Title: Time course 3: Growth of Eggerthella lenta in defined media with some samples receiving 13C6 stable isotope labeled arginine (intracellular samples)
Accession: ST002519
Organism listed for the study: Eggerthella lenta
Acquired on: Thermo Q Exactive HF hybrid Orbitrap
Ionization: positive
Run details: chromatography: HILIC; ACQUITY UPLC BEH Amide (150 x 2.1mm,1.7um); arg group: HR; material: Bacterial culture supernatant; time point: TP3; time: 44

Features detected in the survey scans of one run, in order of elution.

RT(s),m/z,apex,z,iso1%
256,144.9878,4.5e4,-,-
256,215.1087,4.4e4,-,-
256,141.9526,1.8e5,-,-
256,315.2647,5.8e4,-,-
256,60.0576,5.6e4,-,-
256,232.1136,4.2e4,-,-
256,168.9198,4.1e4,-,-
257,69.0449,4.9e5,-,-
257,214.0634,9.9e4,-,-
257,115.9642,9.0e4,-,-
257,176.1438,4.7e4,-,-
257,197.1679,9.6e4,-,-
257,214.1257,9.4e4,-,-
257,214.0493,9.1e4,-,-
258,214.0334,2.7e5,1,15
258,182.9946,1.7e5,-,-
258,371.3161,4.2e4,-,-
258,314.0141,3.9e4,-,-
259,332.2089,2.9e5,-,-
259,141.9273,7.8e4,-,-
259,182.9404,6.2e4,-,-
259,200.0743,5.1e4,-,-
259,99.0136,4.6e4,-,-
259,214.1442,2.8e5,-,-
259,239.1493,7.7e4,-,-
259,214.9768,6.8e4,-,-
259,196.2185,6.5e4,-,-
259,258.8859,5.6e4,-,-
259,141.9709,4.9e4,-,-
259,99.9691,4.5e4,-,-
259,313.9289,3.6e4,-,-
260,144.1021,5.2e5,-,-
260,88.0757,4.5e5,-,-
260,385.1243,8.3e4,-,-
260,183.0305,6.3e4,-,-
260,219.0481,5.2e4,-,-
260,245.1144,5.1e4,-,-
260,119.0816,4.6e4,-,-
260,213.2084,9.6e4,-,-
260,183.9621,3.8e4,-,-
260,109.0762,3.6e4,-,-
260,75.1023,3.5e4,-,-
261,95.9735,4.0e5,-,-
261,121.0397,8.7e4,-,-
261,300.2020,5.3e4,-,-
261,99.0135,4.9e4,-,-
261,152.0706,4.5e4,-,-
261,424.3627,3.7e4,-,-
261,336.3115,3.6e4,-,-
262,182.9755,1.8e5,-,-
262,538.7232,1.3e5,-,-
262,142.1227,1.2e5,-,-
262,154.1228,3.4e4,-,-
263,104.1071,8.5e4,-,-
263,337.1213,4.1e4,-,-
263,256.1757,3.9e4,-,-
263,60.0575,5.4e4,-,-
263,176.9598,4.0e4,-,-
264,99.9684,3.9e4,-,-
265,98.9693,1.7e5,-,-
265,182.9680,8.0e4,-,-
265,182.9991,7.9e4,-,-
265,431.8240,7.0e4,-,-
265,201.9762,6.2e4,-,-
265,434.8216,5.1e4,-,-
265,363.7897,4.9e4,-,-
265,277.8603,4.6e4,-,-
265,394.3526,4.6e4,-,-
265,197.9799,3.8e4,-,-
265,106.0500,3.8e4,-,-
265,344.2277,3.6e4,-,-
265,196.1615,2.5e5,-,-
265,196.1802,2.0e5,-,-
265,182.9935,1.9e5,-,-
265,196.1560,1.2e5,-,-
265,195.1233,1.1e5,-,-
265,165.1025,8.6e4,-,-
265,196.1876,6.4e4,-,-
265,151.0965,4.9e4,-,-
265,159.1493,3.8e4,-,-
266,214.1089,3.2e5,-,-
266,214.1482,2.9e5,-,-
266,441.7884,1.5e5,2,52
266,230.2477,7.5e4,-,-
266,183.0303,7.3e4,-,-
266,183.0013,6.6e4,-,-
266,145.1053,5.8e4,-,-
266,214.0501,5.8e4,-,-
266,214.1327,4.4e4,-,-
266,99.0917,3.8e4,-,-
266,206.0667,3.8e4,-,-
266,119.9752,3.7e4,-,-
266,394.7935,3.5e4,-,-
266,214.0671,2.6e5,-,-
266,94.0652,1.5e5,-,-
266,97.9651,6.1e4,-,-
266,179.0642,4.3e4,-,-
266,316.7972,3.8e4,-,-
266,371.3156,3.5e4,-,-
267,183.9847,1.2e5,-,-
267,141.9276,9.8e4,-,-
267,190.9787,7.3e4,-,-
267,214.9774,6.7e4,-,-
267,155.9744,6.6e4,-,-
267,97.9324,3.6e4,-,-
267,536.7271,3.5e4,-,-
268,198.1337,3.5e4,-,-
269,237.2325,9.0e4,-,-
269,110.5217,5.6e4,-,-
269,100.0394,4.3e4,-,-
269,126.1108,4.2e4,-,-
269,64.0159,3.5e4,-,-
269,84.0445,3.5e4,-,-
269,75.0936,9.9e4,-,-
269,140.9668,7.2e4,-,-
269,111.0554,6.5e4,-,-
269,435.8198,6.0e4,-,-
269,181.1700,5.5e4,-,-
269,99.0137,5.5e4,-,-
269,309.8953,4.8e4,-,-
269,99.9690,4.8e4,-,-
269,201.8654,3.5e4,-,-
270,214.9718,1.6e5,-,-
270,213.2132,1.5e5,-,-
270,111.9845,8.2e4,-,-
270,198.1952,8.2e4,-,-
270,248.8627,7.0e4,-,-
270,198.1739,7.0e4,-,-
270,120.0557,5.7e4,-,-
270,190.1230,5.1e4,-,-
270,146.9837,4.5e4,-,-
270,394.3526,4.4e4,-,-
270,88.0216,4.2e4,-,-
270,101.0710,3.9e4,-,-
270,227.1753,3.9e4,-,-
270,289.8891,4.1e5,-,-
270,100.9320,3.0e5,-,-
270,136.0619,2.2e5,-,-
270,155.1180,7.1e4,-,-
270,214.1296,6.5e4,-,-
270,226.0902,5.1e4,-,-
270,343.2118,4.8e4,-,-
270,100.0774,4.6e4,-,-
270,158.1217,4.2e4,-,-
270,540.7247,4.1e4,-,-
270,336.3114,3.9e4,-,-
270,167.0896,3.7e4,-,-
271,141.9534,2.9e5,-,-
271,182.9393,7.8e4,-,-
271,196.1190,6.6e4,-,-
272,117.9596,5.0e4,-,-
272,232.1133,4.1e4,-,-
272,71.9722,4.0e4,-,-
272,145.9892,3.9e4,-,-
272,90.0914,3.5e4,-,-
272,214.0705,3.1e5,-,-
272,198.1768,2.7e5,-,-
272,214.0638,1.3e5,-,-
272,214.0532,6.8e4,-,-
272,168.9198,5.2e4,-,-
272,176.9597,4.9e4,-,-
272,117.1104,3.7e4,-,-
273,196.1520,7.3e4,-,-
273,233.1218,6.1e4,-,-
274,88.0758,4.1e5,-,-
274,125.0711,3.0e5,-,-
274,214.1159,1.6e5,-,-
274,214.0602,1.3e5,-,-
274,131.9744,1.3e5,-,-
274,304.8919,1.0e5,-,-
274,332.9116,9.8e4,-,-
274,60.0576,7.2e4,-,-
274,234.1152,5.4e4,-,-
274,208.1699,4.2e4,-,-
274,196.1447,4.1e4,-,-
275,214.1121,2.6e5,-,-
275,182.9756,2.2e5,-,-
275,158.9489,1.5e5,-,-
275,142.9557,1.2e5,-,-
275,196.2202,7.7e4,-,-
275,141.9707,7.3e4,-,-
275,213.9745,5.9e4,-,-
275,460.2699,5.3e4,-,-
275,142.0001,4.8e4,-,-
275,290.2690,4.4e4,-,-
275,651.6808,3.5e4,-,-
275,214.1262,9.9e4,-,-
275,184.9895,9.8e4,-,-
275,198.1958,8.2e4,-,-
275,244.8670,8.0e4,-,-
275,140.9666,7.6e4,-,-
275,197.1686,7.3e4,-,-
275,115.9641,6.5e4,-,-
275,131.1626,5.3e4,-,-
275,218.0842,4.1e4,-,-
275,142.9868,3.7e4,-,-
276,215.1052,1.2e5,-,-
276,135.1018,3.7e4,-,-
276,99.0137,7.1e4,-,-
276,169.1701,4.0e4,-,-
277,130.1592,4.3e5,-,-
277,214.0306,2.9e5,-,-
277,123.0999,7.3e4,-,-
278,192.1597,2.3e5,-,-
278,142.9913,1.9e5,-,-
278,89.5068,1.4e5,-,-
278,432.8226,7.4e4,-,-
278,118.9429,6.6e4,-,-
278,179.0643,5.5e4,-,-
278,164.1072,3.8e4,-,-
278,97.9324,3.7e4,-,-
278,95.9735,5.0e5,-,-
278,317.1896,4.1e5,1,17
278,326.9204,2.7e5,-,-
278,329.9186,2.3e5,-,-
278,98.9721,1.6e5,-,-
278,197.1677,1.0e5,-,-
278,214.0568,1.0e5,-,-
278,404.8166,6.6e4,-,-
278,313.9289,4.9e4,-,-
278,71.9711,4.8e4,-,-
278,462.1467,4.1e4,-,-
278,153.1388,3.9e4,-,-
279,364.7977,1.6e5,-,-
279,214.0670,1.6e5,-,-
279,114.9642,9.5e4,-,-
279,97.9650,6.9e4,-,-
279,156.1384,4.7e4,-,-
279,336.8028,4.5e4,-,-
279,227.2196,4.3e4,-,-
279,142.4351,3.6e4,-,-
279,197.9800,3.5e4,-,-
279,60.0575,7.3e4,-,-
279,178.0353,4.8e4,-,-
280,141.9525,3.0e5,-,-
280,214.0282,1.3e5,-,-
280,213.2074,8.4e4,-,-
280,182.9715,8.0e4,-,-
280,214.9773,7.7e4,-,-
280,99.9687,4.7e4,-,-
280,100.9320,3.3e5,-,-
280,141.9531,3.1e5,-,-
280,198.1769,3.1e5,-,-
280,274.2742,2.5e5,-,-
280,182.1905,2.1e5,-,-
280,291.8845,1.6e5,-,-
280,214.1190,1.4e5,-,-
280,96.0444,7.5e4,-,-
280,241.2280,5.9e4,-,-
280,156.1021,5.7e4,-,-
280,71.9722,4.3e4,-,-
280,254.2231,4.2e4,-,-
280,371.3158,4.0e4,-,-
280,182.9673,4.0e4,-,-
280,343.2119,3.9e4,-,-
280,344.2282,3.8e4,-,-
280,146.0965,3.4e4,-,-
280,196.9432,3.4e4,-,-
281,74.0940,1.6e5,-,-
281,303.9041,1.1e5,-,-
281,106.0500,3.8e4,-,-
282,233.1220,5.9e4,-,-
282,144.9626,3.9e4,-,-
282,181.9932,1.2e5,-,-
283,246.2428,9.5e4,-,-
283,110.0201,5.0e5,-,-
283,214.1475,3.2e5,1,11
283,286.8919,3.0e5,-,-
283,183.0312,8.5e4,-,-
283,198.1739,7.0e4,-,-
283,214.0418,5.4e4,-,-
283,73.0843,5.4e4,-,-
284,214.0294,2.2e5,-,-
284,182.9381,5.9e4,-,-
284,144.9877,4.4e4,-,-
284,141.9672,1.2e5,-,-
284,182.9977,1.1e5,-,-
284,215.1036,1.0e5,-,-
284,140.9668,6.9e4,-,-
284,97.9649,5.0e4,-,-
284,536.7277,4.1e4,-,-
285,359.8189,2.8e5,-,-
285,318.7924,2.1e5,-,-
285,89.9400,1.3e5,-,-
285,141.9893,1.0e5,-,-
285,70.9419,6.9e4,-,-
285,200.1847,4.5e4,-,-
285,88.9685,3.6e4,-,-
285,137.0002,2.1e5,-,-
285,96.9610,1.6e5,-,-
285,307.9000,1.3e5,-,-
285,214.0499,7.2e4,-,-
285,322.2856,6.6e4,-,-
285,173.1284,4.2e4,-,-
286,214.1123,2.0e5,-,-
286,117.0851,1.1e5,-,-
286,157.1701,1.0e5,-,-
286,182.9728,9.9e4,-,-
286,182.9406,7.9e4,-,-
286,196.1525,6.7e4,-,-
286,313.9289,4.2e4,-,-
287,60.0576,9.4e4,-,-
287,161.9734,4.3e4,-,-
287,227.2196,3.9e4,-,-
287,460.2697,3.5e4,-,-
287,182.9757,3.0e5,-,-
287,182.9763,2.2e5,-,-
287,214.0602,1.1e5,-,-
287,405.8244,1.0e5,-,-
287,74.1082,7.4e4,-,-
287,144.9570,6.8e4,-,-
287,209.9459,6.7e4,-,-
287,184.1813,5.2e4,-,-
287,337.1212,4.5e4,-,-
287,213.9745,4.1e4,-,-
287,206.0668,3.8e4,-,-
287,196.1442,3.8e4,-,-
287,201.8654,3.7e4,-,-
287,198.2363,3.7e4,-,-
288,112.9559,2.1e5,-,-
288,137.0459,1.6e5,-,-
288,215.1052,1.2e5,-,-
288,99.0137,1.1e5,-,-
288,141.9904,9.9e4,-,-
288,198.1955,8.1e4,-,-
288,74.0849,6.9e4,-,-
288,74.0981,4.0e5,-,-
288,182.9950,2.1e5,-,-
288,74.0997,1.3e5,-,-
288,115.9642,6.8e4,-,-
288,248.8627,5.6e4,-,-
288,158.0348,4.4e4,-,-
288,129.1387,4.1e4,-,-
289,288.8916,3.3e5,-,-
289,392.7925,1.6e5,-,-
289,327.9187,1.4e5,-,-
289,196.1197,8.1e4,-,-
289,366.7982,6.9e4,-,-
289,112.9669,4.8e4,-,-
289,651.6805,4.7e4,-,-
289,213.9670,4.6e4,-,-
289,114.9352,4.6e4,-,-
289,134.0812,3.5e4,-,-
289,139.9927,3.5e4,-,-
289,433.8195,3.4e5,-,-
289,198.1768,2.7e5,-,-
289,330.9157,2.7e5,-,-
289,96.9720,2.4e5,-,-
289,169.9774,7.1e4,-,-
289,407.8231,6.8e4,-,-
289,214.2113,5.4e4,-,-
290,165.1251,2.1e5,-,-
290,357.8237,6.9e4,-,-
290,184.5399,6.7e4,-,-
290,160.1083,6.5e4,-,-
290,140.1265,5.7e4,-,-
290,218.0844,4.7e4,-,-
290,137.9984,4.7e4,-,-
290,141.9717,4.6e4,-,-
290,127.9677,4.4e4,-,-
290,100.0775,4.3e4,-,-
290,336.8031,4.1e4,-,-
290,88.0758,3.8e5,-,-
290,140.9668,7.3e4,-,-
291,309.8953,5.5e4,-,-
291,214.2049,4.3e4,-,-
291,272.9028,3.8e4,-,-
291,100.9320,3.2e5,-,-
291,218.2119,2.5e5,-,-
291,264.8733,2.2e5,-,-
291,268.1043,2.0e5,-,-
291,143.9629,1.7e5,-,-
291,183.9849,1.1e5,-,-
291,60.0576,8.2e4,-,-
291,505.7496,7.7e4,-,-
291,217.0980,6.8e4,-,-
291,304.9022,6.8e4,-,-
291,129.0659,3.7e4,-,-
291,80.0495,3.5e4,-,-
291,119.0713,3.5e4,-,-
292,116.1435,1.4e5,-,-
292,139.9988,1.3e5,-,-
292,141.9274,9.6e4,-,-
292,464.7230,9.0e4,-,-
292,182.9700,5.3e4,-,-
292,215.1088,5.2e4,-,-
292,143.1543,5.0e4,-,-
292,126.1109,4.7e4,-,-
293,137.9877,1.2e5,-,-
293,177.9800,5.0e4,-,-
293,197.1677,8.9e4,-,-
293,196.1525,5.1e4,-,-
293,313.9291,4.3e4,-,-
293,95.0605,4.1e4,-,-
294,622.9858,4.6e4,-,-
294,125.1075,5.5e5,-,-
294,197.1687,8.6e4,-,-
294,140.9666,8.1e4,-,-
294,110.5218,8.0e4,-,-
294,317.2799,6.3e4,-,-
